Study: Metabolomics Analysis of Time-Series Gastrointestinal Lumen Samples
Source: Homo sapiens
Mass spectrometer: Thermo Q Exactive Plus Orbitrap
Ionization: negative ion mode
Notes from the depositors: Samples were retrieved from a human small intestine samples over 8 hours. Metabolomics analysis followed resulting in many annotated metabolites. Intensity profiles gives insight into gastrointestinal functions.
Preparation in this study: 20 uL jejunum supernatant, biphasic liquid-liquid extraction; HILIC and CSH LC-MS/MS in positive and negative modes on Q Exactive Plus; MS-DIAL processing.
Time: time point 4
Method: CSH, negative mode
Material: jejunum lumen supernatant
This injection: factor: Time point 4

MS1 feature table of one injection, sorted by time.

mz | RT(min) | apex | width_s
316.9221 | 0.98 | 9.6e4 | 2
297.1517 | 0.98 | 8.4e4 | 11
597.3022 | 0.99 | 2.1e5 | 3
118.9678 | 0.99 | 8.6e4 | 3
139.0052 | 1.00 | 2.8e5 | 13
271.1693 | 1.00 | 9.5e4 | 1
215.0806 | 1.00 | 5.9e4 | 4
242.9842 | 1.01 | 9.1e4 | 9
124.9666 | 1.01 | 3.1e5 | 33
612.3277 | 1.01 | 8.7e4 | 2
211.0657 | 1.01 | 7.3e4 | 7
483.2705 | 1.02 | 4.0e5 | 2
204.9399 | 1.02 | 1.7e5 | 3
236.8688 | 1.02 | 8.8e4 | 3
538.3126 | 1.03 | 2.5e5 | 3
200.9482 | 1.03 | 2.3e5 | 41
238.9101 | 1.03 | 9.1e4 | 7
336.8971 | 1.03 | 8.8e4 | 6
156.9417 | 1.04 | 2.7e5 | 57
297.2420 | 1.04 | 1.3e5 | 5
411.2401 | 1.04 | 3.1e5 | 3
456.3334 | 1.04 | 1.2e5 | 2
164.0450 | 1.04 | 9.8e4 | 3
136.9349 | 1.04 | 7.5e4 | 5
340.2014 | 1.05 | 1.3e5 | 3
141.0179 | 1.05 | 8.6e4 | 4
588.3277 | 1.06 | 3.0e5 | 3
213.0180 | 1.06 | 1.2e5 | 4
233.1532 | 1.06 | 1.1e5 | 3
445.2194 | 1.06 | 1.1e5 | 5
137.0257 | 1.07 | 3.2e5 | 6
737.3940 | 1.07 | 1.5e5 | 2
370.2422 | 1.07 | 9.6e4 | 3
142.9771 | 1.08 | 5.6e5 | 55
215.0030 | 1.08 | 2.5e5 | 33
240.8692 | 1.08 | 1.8e5 | 4
573.3248 | 1.08 | 1.7e5 | 1
197.0470 | 1.08 | 9.1e4 | 3
564.3283 | 1.08 | 4.5e5 | 3
549.2811 | 1.08 | 2.5e5 | 2
368.2451 | 1.08 | 2.1e5 | 17
660.3471 | 1.08 | 1.5e5 | 2
215.0809 | 1.08 | 8.3e4 | 5
174.9603 | 1.08 | 7.5e4 | 11
554.2998 | 1.09 | 1.2e5 | 2
116.0236 | 1.09 | 9.2e4 | 3
155.9452 | 1.10 | 2.9e5 | 56
135.0341 | 1.10 | 2.3e5 | 13
476.2757 | 1.10 | 1.4e5 | 2
339.1982 | 1.10 | 5.1e5 | 7
369.2388 | 1.10 | 3.7e5 | 25
455.2660 | 1.10 | 2.3e5 | 3
218.0049 | 1.10 | 1.2e5 | 6
139.0053 | 1.11 | 3.3e5 | 7
144.9728 | 1.12 | 2.4e5 | 14
116.9707 | 1.12 | 1.6e5 | 4
225.1843 | 1.12 | 8.8e4 | 4
352.9274 | 1.12 | 1.1e5 | 3
474.8515 | 1.12 | 8.5e4 | 4
509.2861 | 1.13 | 1.5e5 | 3
204.9690 | 1.14 | 8.1e4 | 2
602.3440 | 1.14 | 5.6e5 | 3
499.2925 | 1.14 | 1.5e5 | 1
213.0196 | 1.14 | 1.4e5 | 23
526.3127 | 1.14 | 1.0e5 | 2
221.1532 | 1.14 | 9.1e4 | 1
268.8999 | 1.14 | 8.8e4 | 8
220.0187 | 1.15 | 1.6e5 | 11
234.8706 | 1.15 | 1.1e5 | 4
250.1436 | 1.16 | 1.5e5 | 2
236.9149 | 1.16 | 1.7e5 | 8
214.0647 | 1.16 | 1.4e5 | 3
628.3597 | 1.16 | 1.2e5 | 2
564.3282 | 1.17 | 5.6e5 | 3
232.9780 | 1.17 | 3.8e5 | 56
464.2763 | 1.17 | 2.8e5 | 3
275.2004 | 1.17 | 1.9e5 | 2
504.3074 | 1.17 | 1.7e5 | 2
554.2994 | 1.17 | 1.4e5 | 2
143.9767 | 1.17 | 1.1e5 | 2
426.2993 | 1.17 | 9.5e4 | 2
215.0808 | 1.17 | 7.6e4 | 3
144.5862 | 1.17 | 6.4e4 | 2
212.9259 | 1.18 | 2.4e5 | 3
660.3471 | 1.18 | 1.9e5 | 3
141.9808 | 1.18 | 1.4e5 | 6
137.0257 | 1.19 | 3.4e5 | 9
212.0480 | 1.19 | 1.4e5 | 4
212.1027 | 1.19 | 1.3e5 | 4
415.2238 | 1.19 | 1.2e5 | 3
213.0215 | 1.19 | 1.2e5 | 4
173.9558 | 1.19 | 4.5e5 | 55
220.9550 | 1.19 | 1.1e5 | 3
237.8698 | 1.19 | 1.1e5 | 6
236.9701 | 1.19 | 9.1e4 | 15
226.0894 | 1.20 | 9.7e4 | 4
213.1848 | 1.20 | 7.6e4 | 2
136.9350 | 1.21 | 8.7e4 | 2
391.2238 | 1.21 | 1.6e5 | 2
418.9111 | 1.21 | 1.1e5 | 3
297.2421 | 1.21 | 1.1e5 | 4
227.2004 | 1.21 | 9.4e4 | 2
119.0233 | 1.21 | 7.7e4 | 4
246.9798 | 1.22 | 1.3e5 | 6
236.8689 | 1.22 | 8.7e4 | 10
265.1464 | 1.23 | 8.2e4 | 6
211.0657 | 1.23 | 8.2e4 | 9
336.8970 | 1.24 | 1.1e5 | 9
242.9840 | 1.24 | 7.8e4 | 9
262.0197 | 1.25 | 1.7e5 | 26
159.9739 | 1.25 | 1.0e5 | 2
285.1847 | 1.25 | 9.0e4 | 2
364.8876 | 1.25 | 7.2e4 | 5
473.2805 | 1.26 | 2.7e5 | 2
497.2868 | 1.26 | 2.7e5 | 2
213.1321 | 1.26 | 1.4e5 | 8
590.3445 | 1.26 | 1.3e5 | 2
140.9815 | 1.26 | 1.1e5 | 12
477.2600 | 1.26 | 7.1e4 | 2
137.0257 | 1.27 | 2.6e5 | 3
566.3440 | 1.27 | 1.4e5 | 4
546.2792 | 1.27 | 9.3e4 | 2
220.9550 | 1.28 | 8.7e4 | 9
425.2561 | 1.29 | 4.1e5 | 3
211.2258 | 1.29 | 2.3e5 | 3
251.2005 | 1.29 | 1.1e5 | 3
142.0394 | 1.29 | 9.4e4 | 5
137.0257 | 1.29 | 3.0e5 | 3
212.9259 | 1.29 | 2.8e5 | 5
540.3283 | 1.29 | 2.2e5 | 2
237.8698 | 1.29 | 1.2e5 | 4
287.9099 | 1.31 | 1.3e5 | 2
452.2763 | 1.32 | 8.3e4 | 3
165.0391 | 1.32 | 2.4e5 | 3
393.2934 | 1.33 | 9.9e4 | 1
215.0810 | 1.33 | 8.7e4 | 4
118.9678 | 1.33 | 8.4e4 | 2
396.9288 | 1.33 | 1.5e5 | 5
312.8967 | 1.33 | 8.3e4 | 4
254.9596 | 1.34 | 2.7e5 | 13
233.9226 | 1.34 | 2.3e5 | 55
414.8856 | 1.34 | 1.2e5 | 5
116.9707 | 1.34 | 2.8e5 | 6
474.8514 | 1.34 | 1.1e5 | 2
114.9345 | 1.35 | 2.0e5 | 13
171.1374 | 1.35 | 1.3e5 | 4
211.9300 | 1.35 | 8.0e4 | 11
469.2819 | 1.36 | 2.2e5 | 3
297.9962 | 1.36 | 1.1e5 | 2
396.8749 | 1.36 | 8.4e4 | 3
310.9007 | 1.36 | 2.2e5 | 55
604.3601 | 1.36 | 1.8e5 | 3
358.9444 | 1.36 | 1.0e5 | 5
381.2030 | 1.38 | 2.0e5 | 2
212.0547 | 1.39 | 3.4e5 | 31
137.0258 | 1.39 | 3.0e5 | 7
473.1650 | 1.39 | 1.1e5 | 2
475.1803 | 1.39 | 5.0e5 | 2
551.2970 | 1.39 | 1.8e5 | 2
257.2262 | 1.39 | 1.6e5 | 2
369.2028 | 1.39 | 1.5e5 | 1
197.0470 | 1.39 | 7.6e4 | 12
395.1875 | 1.40 | 4.4e5 | 3
184.0419 | 1.40 | 3.7e5 | 50
622.3314 | 1.40 | 3.3e5 | 4
575.3413 | 1.40 | 2.0e5 | 3
239.2001 | 1.40 | 1.2e5 | 2
491.2369 | 1.40 | 7.2e4 | 4
463.3262 | 1.40 | 6.5e4 | 3
530.2994 | 1.41 | 4.9e5 | 5
358.1496 | 1.41 | 1.9e5 | 3
1035.6585 | 1.42 | 2.4e5 | 2
293.1745 | 1.42 | 4.8e5 | 6
556.3238 | 1.42 | 4.2e5 | 4
138.8366 | 1.42 | 3.4e5 | 2
138.8400 | 1.42 | 1.6e5 | 3
256.2350 | 1.42 | 1.6e5 | 6
623.3343 | 1.42 | 6.8e4 | 5
135.0822 | 1.42 | 6.6e4 | 2
554.1027 | 1.43 | 3.0e5 | 4
135.0340 | 1.43 | 2.7e5 | 17
166.0313 | 1.43 | 2.1e5 | 22
146.0230 | 1.43 | 6.6e4 | 3
125.8984 | 1.43 | 5.8e4 | 11
187.0958 | 1.44 | 3.5e5 | 3
171.1010 | 1.44 | 3.0e5 | 3
531.3028 | 1.44 | 1.3e5 | 4
566.3438 | 1.45 | 3.4e5 | 3
212.0510 | 1.45 | 2.8e5 | 10
244.0632 | 1.45 | 2.7e5 | 55
211.2258 | 1.45 | 2.5e5 | 8
212.0957 | 1.45 | 2.4e5 | 15
156.9957 | 1.45 | 1.5e5 | 4
116.0237 | 1.45 | 7.1e4 | 3
137.0257 | 1.46 | 3.5e5 | 7
135.0341 | 1.46 | 2.5e5 | 4
298.1289 | 1.46 | 1.0e5 | 7
172.9598 | 1.46 | 7.1e4 | 5
395.2451 | 1.47 | 5.2e5 | 3
323.2211 | 1.47 | 1.7e5 | 2
215.0805 | 1.47 | 7.1e4 | 3
577.4214 | 1.48 | 4.8e5 | 2
335.1747 | 1.48 | 4.3e5 | 2
609.4892 | 1.48 | 4.2e5 | 2
421.2019 | 1.48 | 3.7e5 | 3
610.4923 | 1.48 | 3.3e5 | 2
462.2665 | 1.48 | 3.0e5 | 3
313.1925 | 1.48 | 1.9e5 | 2
361.1978 | 1.48 | 1.9e5 | 2
524.2972 | 1.48 | 1.0e5 | 5
343.2247 | 1.48 | 9.8e4 | 2
216.0754 | 1.48 | 5.7e4 | 8
441.2218 | 1.48 | 4.0e5 | 2
337.1709 | 1.48 | 1.5e5 | 3
211.0657 | 1.48 | 7.5e4 | 4
173.0801 | 1.48 | 7.0e4 | 2
172.9518 | 1.48 | 6.7e4 | 5
220.0187 | 1.50 | 1.6e5 | 4
236.9150 | 1.50 | 1.6e5 | 2
288.9074 | 1.51 | 2.4e5 | 6
144.9728 | 1.51 | 2.1e5 | 11
116.9707 | 1.52 | 1.7e5 | 4
374.8926 | 1.53 | 1.6e5 | 4
240.8692 | 1.53 | 1.3e5 | 14
171.1011 | 1.53 | 4.0e5 | 3
187.0957 | 1.53 | 9.5e4 | 2
174.9603 | 1.53 | 8.9e4 | 5
175.9515 | 1.53 | 8.6e4 | 7
445.2192 | 1.54 | 1.5e5 | 3
136.9350 | 1.54 | 1.0e5 | 4
287.9100 | 1.54 | 9.3e4 | 5
276.9414 | 1.54 | 8.9e4 | 2
238.9101 | 1.54 | 8.0e4 | 7
607.3829 | 1.55 | 2.2e5 | 3
135.0340 | 1.55 | 2.2e5 | 5
213.1356 | 1.55 | 1.4e5 | 12
236.9149 | 1.55 | 1.4e5 | 2
237.8698 | 1.55 | 1.1e5 | 4
203.9440 | 1.55 | 8.4e4 | 4
201.9480 | 1.56 | 1.1e5 | 6
121.0277 | 1.56 | 8.3e4 | 5
202.9442 | 1.57 | 4.4e5 | 21
142.9772 | 1.57 | 4.2e5 | 29
409.2034 | 1.57 | 3.3e5 | 2
506.3227 | 1.57 | 2.8e5 | 3
417.2394 | 1.57 | 2.6e5 | 2
556.3152 | 1.57 | 2.4e5 | 3
332.2692 | 1.57 | 1.7e5 | 5
393.2826 | 1.57 | 1.4e5 | 3
582.3392 | 1.57 | 1.3e5 | 2
511.3013 | 1.57 | 1.3e5 | 2
517.2517 | 1.57 | 1.2e5 | 2
648.3465 | 1.57 | 1.1e5 | 4
269.2471 | 1.57 | 9.7e4 | 2
204.9399 | 1.57 | 5.8e4 | 15
232.9780 | 1.57 | 3.7e5 | 21
662.3622 | 1.57 | 2.5e5 | 3
265.2159 | 1.57 | 1.9e5 | 3
157.0853 | 1.57 | 1.6e5 | 2
145.0899 | 1.57 | 1.1e5 | 3
238.8691 | 1.57 | 1.0e5 | 4
171.1374 | 1.58 | 1.6e5 | 6
304.2124 | 1.58 | 1.2e5 | 4
140.9815 | 1.58 | 1.0e5 | 7
439.2709 | 1.59 | 4.6e5 | 3
139.0053 | 1.59 | 4.1e5 | 4
215.0808 | 1.59 | 1.0e5 | 3
391.2720 | 1.59 | 6.6e4 | 8
427.2100 | 1.60 | 4.7e5 | 2
385.1898 | 1.60 | 4.6e5 | 3
659.5057 | 1.60 | 3.6e5 | 2
395.2182 | 1.60 | 3.3e5 | 2
368.2453 | 1.60 | 2.9e5 | 13
512.2812 | 1.60 | 2.5e5 | 3
471.2170 | 1.60 | 2.4e5 | 2
178.9434 | 1.60 | 1.3e5 | 10
164.0449 | 1.60 | 6.5e4 | 10
491.2372 | 1.61 | 2.1e5 | 3
479.2763 | 1.62 | 1.6e5 | 3
116.9327 | 1.62 | 1.2e5 | 8
135.0342 | 1.62 | 2.3e5 | 4
281.2473 | 1.62 | 1.4e5 | 5
397.2575 | 1.63 | 4.3e5 | 3
311.1672 | 1.63 | 2.1e5 | 13
114.9345 | 1.63 | 1.6e5 | 7
175.9514 | 1.63 | 9.9e4 | 3
116.9268 | 1.64 | 2.0e5 | 27
316.9222 | 1.64 | 9.7e4 | 6
298.1287 | 1.64 | 9.6e4 | 10
265.1466 | 1.64 | 8.8e4 | 5
396.9289 | 1.64 | 1.5e5 | 11
237.8699 | 1.64 | 8.5e4 | 10
226.0896 | 1.65 | 9.6e4 | 9
314.9263 | 1.66 | 3.0e5 | 19
156.9418 | 1.66 | 2.6e5 | 23
155.9453 | 1.66 | 2.5e5 | 12
236.9700 | 1.66 | 1.0e5 | 12
436.2812 | 1.67 | 2.4e5 | 3
483.2974 | 1.67 | 2.3e5 | 2
381.0078 | 1.67 | 8.7e4 | 5
409.2038 | 1.67 | 1.7e5 | 2
336.8972 | 1.67 | 7.7e4 | 9
568.3596 | 1.68 | 4.8e5 | 5
288.9076 | 1.68 | 2.5e5 | 10
299.0048 | 1.68 | 1.1e5 | 10
434.8594 | 1.68 | 9.8e4 | 4
212.1122 | 1.68 | 9.4e4 | 3
276.9417 | 1.68 | 9.2e4 | 5
287.9102 | 1.68 | 9.2e4 | 3
174.9604 | 1.68 | 7.7e4 | 7
335.2189 | 1.69 | 3.9e5 | 3
349.2034 | 1.69 | 2.0e5 | 2
418.9115 | 1.69 | 1.3e5 | 8
172.9522 | 1.69 | 6.3e4 | 9
212.9261 | 1.70 | 2.8e5 | 3
139.0053 | 1.70 | 2.3e5 | 10
211.2245 | 1.70 | 2.2e5 | 2
341.2682 | 1.70 | 1.2e5 | 2
223.0187 | 1.70 | 1.0e5 | 5
254.9597 | 1.71 | 2.3e5 | 13
325.1828 | 1.71 | 1.7e5 | 14
489.2757 | 1.71 | 1.4e5 | 3
214.0644 | 1.71 | 1.2e5 | 5
463.3266 | 1.71 | 1.0e5 | 3
199.1691 | 1.71 | 9.6e4 | 9
411.2735 | 1.72 | 4.5e5 | 3
262.0198 | 1.72 | 1.6e5 | 10
387.2292 | 1.72 | 1.5e5 | 2
246.9799 | 1.72 | 1.3e5 | 13
385.2347 | 1.72 | 8.8e4 | 2
292.8901 | 1.73 | 2.6e5 | 12
310.9008 | 1.73 | 2.1e5 | 13
279.2316 | 1.73 | 9.6e4 | 3
210.9303 | 1.74 | 5.5e5 | 20
527.3235 | 1.74 | 1.9e5 | 2
292.9446 | 1.74 | 1.8e5 | 10
414.8858 | 1.74 | 1.5e5 | 10
336.9083 | 1.74 | 1.1e5 | 2
268.9000 | 1.74 | 9.7e4 | 5
116.9707 | 1.74 | 2.2e5 | 10
474.8521 | 1.74 | 1.3e5 | 2
233.9227 | 1.75 | 1.7e5 | 11
336.9627 | 1.75 | 1.1e5 | 3
358.9445 | 1.75 | 9.4e4 | 2
364.8876 | 1.75 | 8.9e4 | 7
118.9678 | 1.75 | 8.2e4 | 8
297.9963 | 1.75 | 8.0e4 | 7
286.9106 | 1.76 | 5.5e5 | 11
301.2160 | 1.76 | 3.9e5 | 3
212.0514 | 1.76 | 2.1e5 | 11
209.9330 | 1.76 | 1.3e5 | 5
137.0258 | 1.76 | 3.4e5 | 7
200.9484 | 1.76 | 1.4e5 | 13
194.9046 | 1.76 | 9.3e4 | 9
172.9604 | 1.76 | 7.4e4 | 9
173.9558 | 1.77 | 4.2e5 | 21
554.3441 | 1.77 | 3.3e5 | 3
215.0031 | 1.77 | 2.7e5 | 20
469.2641 | 1.77 | 1.8e5 | 5
650.3623 | 1.77 | 9.9e4 | 2
405.2393 | 1.77 | 9.7e4 | 2
241.2159 | 1.78 | 3.8e5 | 4
212.9263 | 1.78 | 2.8e5 | 7
445.2198 | 1.78 | 1.2e5 | 7
213.0204 | 1.78 | 1.4e5 | 23
213.1328 | 1.78 | 1.4e5 | 6
391.2720 | 1.78 | 5.9e4 | 6
283.2629 | 1.79 | 1.4e5 | 18
215.0810 | 1.79 | 1.0e5 | 7
135.0342 | 1.80 | 2.7e5 | 15
211.2254 | 1.80 | 2.5e5 | 4
212.0956 | 1.80 | 2.3e5 | 15
446.2218 | 1.80 | 1.2e5 | 3
407.2163 | 1.81 | 1.9e5 | 2
143.1060 | 1.81 | 1.8e5 | 8
218.0051 | 1.81 | 1.7e5 | 6
635.5049 | 1.81 | 4.8e5 | 3
387.2136 | 1.81 | 3.3e5 | 3
325.2133 | 1.81 | 3.0e5 | 3
212.0992 | 1.81 | 2.0e5 | 6
453.2214 | 1.81 | 9.1e4 | 3
467.2366 | 1.82 | 4.8e5 | 3
488.2816 | 1.82 | 4.1e5 | 3
447.2173 | 1.82 | 3.2e5 | 3
234.9195 | 1.85 | 2.9e5 | 5
233.9227 | 1.85 | 2.2e5 | 5
114.9345 | 1.85 | 1.5e5 | 10
262.0197 | 1.85 | 1.3e5 | 5
469.2637 | 1.85 | 1.2e5 | 7
201.9480 | 1.85 | 8.8e4 | 3
215.0084 | 1.86 | 1.2e5 | 5
286.9106 | 1.86 | 5.4e5 | 5
227.2004 | 1.86 | 9.4e4 | 4
299.0048 | 1.86 | 9.0e4 | 4
116.9707 | 1.87 | 2.1e5 | 4
292.9445 | 1.87 | 1.4e5 | 5
287.9101 | 1.87 | 1.0e5 | 4
194.9046 | 1.87 | 9.1e4 | 4
288.9074 | 1.88 | 2.6e5 | 5
209.9330 | 1.88 | 1.3e5 | 3
